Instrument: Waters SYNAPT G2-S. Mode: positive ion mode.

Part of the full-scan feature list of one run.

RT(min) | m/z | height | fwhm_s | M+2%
0.88 | 365.204 | 1.2e3 | 53 | -
0.88 | 282.278 | 8.9e2 | 31 | -
0.88 | 209.190 | 8.7e2 | 34 | -
0.88 | 211.095 | 8.4e2 | 29 | -
0.88 | 503.146 | 8.0e2 | 25 | -
0.88 | 327.199 | 7.9e2 | 25 | -
0.88 | 89.071 | 7.6e2 | 43 | -
0.88 | 121.101 | 7.6e2 | 60 | -
0.88 | 218.109 | 7.0e2 | 23 | -
0.88 | 152.060 | 5.5e2 | 15 | -
0.91 | 431.240 | 1.1e3 | 66 | -
0.91 | 315.176 | 9.9e2 | 34 | -
0.91 | 841.290 | 8.9e2 | 23 | -
0.91 | 804.651 | 6.5e2 | 25 | -
0.91 | 177.091 | 6.5e2 | 36 | -
0.91 | 432.280 | 6.5e2 | 15 | -
0.94 | 119.086 | 8.9e2 | 74 | -
0.94 | 819.360 | 7.6e2 | 21 | -
0.94 | 613.055 | 7.0e2 | 27 | -
0.94 | 219.138 | 6.9e2 | 23 | -
1.00 | 113.108 | 1.4e3 | 25 | -
1.00 | 531.961 | 1.1e3 | 11 | -
1.00 | 179.129 | 1.1e3 | 13 | -
1.00 | 455.335 | 7.0e2 | 21 | -
1.00 | 354.284 | 6.6e2 | 15 | -
1.00 | 164.081 | 6.5e2 | 17 | -
1.03 | 569.297 | 8.4e2 | 15 | -
1.07 | 425.043 | 1.0e3 | 32 | -
1.07 | 427.305 | 9.0e2 | 27 | -
1.07 | 165.091 | 8.8e2 | 11 | -
1.07 | 227.127 | 8.4e2 | 30 | -
1.07 | 565.519 | 6.9e2 | 19 | -
1.07 | 429.473 | 6.3e2 | 21 | -
1.07 | 200.144 | 6.3e2 | 34 | -
1.07 | 289.140 | 5.4e2 | 13 | -
1.10 | 529.626 | 9.3e2 | 19 | -
1.10 | 123.117 | 9.2e2 | 49 | -
1.10 | 526.649 | 7.8e2 | 36 | -
1.10 | 396.208 | 6.6e2 | 25 | -
1.10 | 250.119 | 5.9e2 | 27 | -
1.13 | 425.323 | 9.4e2 | 47 | -
1.13 | 231.120 | 9.0e2 | 27 | -
1.13 | 107.086 | 7.6e2 | 45 | -
1.13 | 815.648 | 7.6e2 | 30 | -
1.13 | 564.355 | 6.3e2 | 11 | -
1.13 | 251.162 | 6.2e2 | 45 | -
1.19 | 150.103 | 3.1e3 | 9 | -
1.19 | 122.071 | 2.0e3 | 21 | -
1.19 | 436.475 | 9.0e2 | 21 | -
1.19 | 200.146 | 7.8e2 | 34 | -
1.19 | 427.276 | 7.3e2 | 21 | -
1.19 | 133.086 | 6.8e2 | 27 | -
1.22 | 413.289 | 7.8e2 | 23 | -
1.22 | 579.323 | 7.7e2 | 47 | -
1.22 | 419.314 | 6.6e2 | 43 | -
1.22 | 521.122 | 6.2e2 | 13 | -
1.22 | 298.877 | 5.9e2 | 30 | -
1.25 | 457.291 | 7.5e2 | 13 | -
1.25 | 522.594 | 7.5e2 | 32 | -
1.25 | 411.139 | 7.4e2 | 21 | -
1.25 | 595.317 | 5.4e2 | 19 | -
1.29 | 406.569 | 8.8e2 | 34 | -
1.29 | 299.293 | 8.0e2 | 30 | -
1.29 | 237.221 | 7.4e2 | 25 | -
1.29 | 326.213 | 7.1e2 | 19 | -
1.32 | 98.972 | 1.0e3 | 59 | -
1.32 | 313.211 | 8.6e2 | 21 | -
1.32 | 137.065 | 8.5e2 | 25 | -
1.32 | 658.469 | 8.2e2 | 11 | -
1.32 | 265.252 | 8.2e2 | 15 | -
1.38 | 114.103 | 3.0e3 | 11 | -
1.38 | 123.091 | 1.6e3 | 9 | -
1.38 | 137.068 | 1.2e3 | 31 | -
1.38 | 165.113 | 1.1e3 | 36 | -
1.38 | 154.990 | 8.5e2 | 59 | -
1.38 | 149.132 | 7.3e2 | 45 | -
1.38 | 133.927 | 6.1e2 | 17 | -
1.41 | 502.671 | 9.2e2 | 13 | -
1.41 | 769.300 | 7.1e2 | 23 | -
1.41 | 245.077 | 7.0e2 | 23 | -
1.41 | 164.128 | 6.2e2 | 11 | -
1.44 | 551.505 | 1.5e3 | 19 | -
1.44 | 638.999 | 1.1e3 | 79 | -
1.44 | 271.153 | 9.2e2 | 21 | -
1.44 | 341.196 | 8.1e2 | 25 | -
1.44 | 311.166 | 7.8e2 | 15 | -
1.44 | 208.912 | 7.7e2 | 39 | -
1.44 | 111.079 | 7.6e2 | 26 | -
1.48 | 479.271 | 1.1e3 | 13 | -
1.48 | 285.127 | 1.0e3 | 70 | -
1.48 | 198.940 | 7.7e2 | 32 | -
1.48 | 524.474 | 6.7e2 | 29 | -
1.51 | 373.185 | 1.1e3 | 34 | -
1.51 | 354.283 | 8.9e2 | 30 | -
1.51 | 363.310 | 6.9e2 | 55 | -
1.51 | 708.561 | 5.6e2 | 15 | -
1.51 | 270.278 | 5.5e2 | 15 | -
1.56 | 153.113 | 6.9e3 | 9 | -
1.56 | 125.107 | 1.7e3 | 19 | -
1.56 | 154.098 | 1.4e3 | 15 | -
